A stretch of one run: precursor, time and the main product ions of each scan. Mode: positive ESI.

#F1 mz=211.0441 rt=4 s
52.0019:3 78.0148:3 119.9580:5 150.0662:6 151.0116:11 152.0068:100 168.0771:18 169.0339:6 170.0305:30 194.0187:7

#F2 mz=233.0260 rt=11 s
62.9827:6 83.0612:10 87.9777:75 104.0088:100 105.0041:58 112.9916:5 147.0139:29 148.0096:17 148.0868:10 150.0668:24 228.1249:6

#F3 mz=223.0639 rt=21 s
51.2987:32 52.1696:28 53.3759:26 114.4893:31 131.0601:28 158.3141:36 166.4455:35 173.9953:34 223.0649:100

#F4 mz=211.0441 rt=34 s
83.0219:6 119.9580:10 141.0958:5 150.0660:5 151.0116:9 152.0069:100 168.0773:21 170.0306:38

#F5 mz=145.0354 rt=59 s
59.9413:2 62.9299:10 78.9977:2 84.9604:11 97.0082:8 103.9561:7 104.0090:3 120.9653:3 121.9666:60 122.0196:100 122.9646:2

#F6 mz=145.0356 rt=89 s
62.9299:4 67.9357:3 78.9979:2 84.9604:29 85.9462:4 97.0081:8 102.9708:6 103.9566:6 104.0094:4 120.9651:3 121.9666:25 122.0197:100 126.9726:5 140.9521:4

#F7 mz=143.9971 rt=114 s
56.9658:3 60.9584:4 60.9875:3 61.9287:2 62.9300:4 78.9978:5 84.9604:63 85.0404:5 97.0082:18 101.0718:4 102.0136:4 102.9707:11 103.9563:3 120.0240:50 120.9653:9 120.9812:5 121.9665:27 122.0196:100

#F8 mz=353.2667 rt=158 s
61.0114:7 71.0863:7 75.0268:6 93.0374:8 95.0166:13 117.0738:12 131.0892:15 138.0072:4 312.2391:5 313.2928:8 319.0443:6 331.3029:15 353.2666:100

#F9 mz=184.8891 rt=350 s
59.0614:17 84.0453:7 84.0815:12 85.0405:12 112.0765:6 117.9801:7 120.9658:14 121.9670:10 125.0717:18 125.0958:6 125.1081:13 126.0552:5 126.0918:10 162.9937:7 167.1182:6 184.8893:100

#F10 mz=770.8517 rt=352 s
60.9503:3 74.0139:3 85.9324:3 90.9772:53 101.1053:3 113.0343:4 158.9644:50 226.9517:100 362.9269:14 377.3628:4 430.9154:7 475.0714:4 703.7346:4

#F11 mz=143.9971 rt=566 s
56.9658:4 60.9586:2 60.9876:3 78.9975:2 79.0105:2 84.9604:100 95.1296:2 97.0083:14 102.0142:3 102.9707:13 119.0331:2 120.0240:40 120.9662:3 120.9817:4 121.9670:8 122.0197:66

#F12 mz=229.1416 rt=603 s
53.9517:3 108.9441:3 148.0875:9 165.9805:4 229.1417:100

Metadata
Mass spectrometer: Q Exactive
This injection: method: C18 RP UHPLC, Q Exactive, positive mode; run type: blank
Title: Lab Serum Samples 11122019
Tags: Mouse, serum
